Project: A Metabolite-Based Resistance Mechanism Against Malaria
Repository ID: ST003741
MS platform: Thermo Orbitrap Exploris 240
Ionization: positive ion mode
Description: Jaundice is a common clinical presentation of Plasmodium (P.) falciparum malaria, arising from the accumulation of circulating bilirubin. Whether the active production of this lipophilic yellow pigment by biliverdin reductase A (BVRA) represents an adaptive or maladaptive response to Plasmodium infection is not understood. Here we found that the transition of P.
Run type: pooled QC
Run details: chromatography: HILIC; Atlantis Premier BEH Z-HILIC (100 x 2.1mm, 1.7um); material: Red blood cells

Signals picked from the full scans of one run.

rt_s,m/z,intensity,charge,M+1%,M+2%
457,509.8762,6.3e4,-,-,-
458,425.9150,1.4e5,1,15,-
458,341.9537,1.0e5,-,-,-
458,259.9907,8.9e4,-,-,-
458,292.8323,6.3e4,-,-,-
458,356.8118,5.0e4,-,-,-
459,300.0839,3.2e5,-,-,-
459,338.0396,1.6e5,-,-,-
460,230.0786,4.0e5,-,-,-
460,123.9278,2.2e5,-,-,-
460,208.8897,1.6e5,-,-,-
460,190.9116,1.2e5,-,-,-
460,114.8926,8.0e4,-,-,-
460,528.7545,6.1e4,-,-,-
460,612.7155,5.3e4,-,-,-
460,290.8681,5.2e4,-,-,-
460,752.6334,4.0e4,-,-,-
461,104.0703,4.4e5,-,-,-
461,112.8955,2.9e5,-,-,-
461,355.8137,1.6e5,-,-,-
461,282.8156,1.3e5,-,-,-
461,797.6144,1.2e5,-,-,-
461,270.8548,1.2e5,-,-,-
461,354.8159,1.2e5,-,-,-
461,444.7934,7.9e4,-,-,-
461,439.7750,5.9e4,-,-,-
461,754.6310,5.5e4,-,-,-
461,536.6970,4.2e4,-,-,-
461,606.6995,4.0e4,-,-,-
462,122.9220,4.7e5,-,-,-
462,274.8730,4.3e5,-,-,-
462,290.8574,4.1e5,-,-,-
462,122.9272,3.0e5,-,-,-
462,182.0575,1.9e5,-,-,-
462,294.8488,1.8e5,-,-,-
462,206.8920,1.7e5,-,-,-
462,526.7565,1.5e5,-,-,-
462,87.0439,1.5e5,-,-,-
462,882.5714,1.4e5,-,-,-
462,144.1017,1.3e5,-,-,-
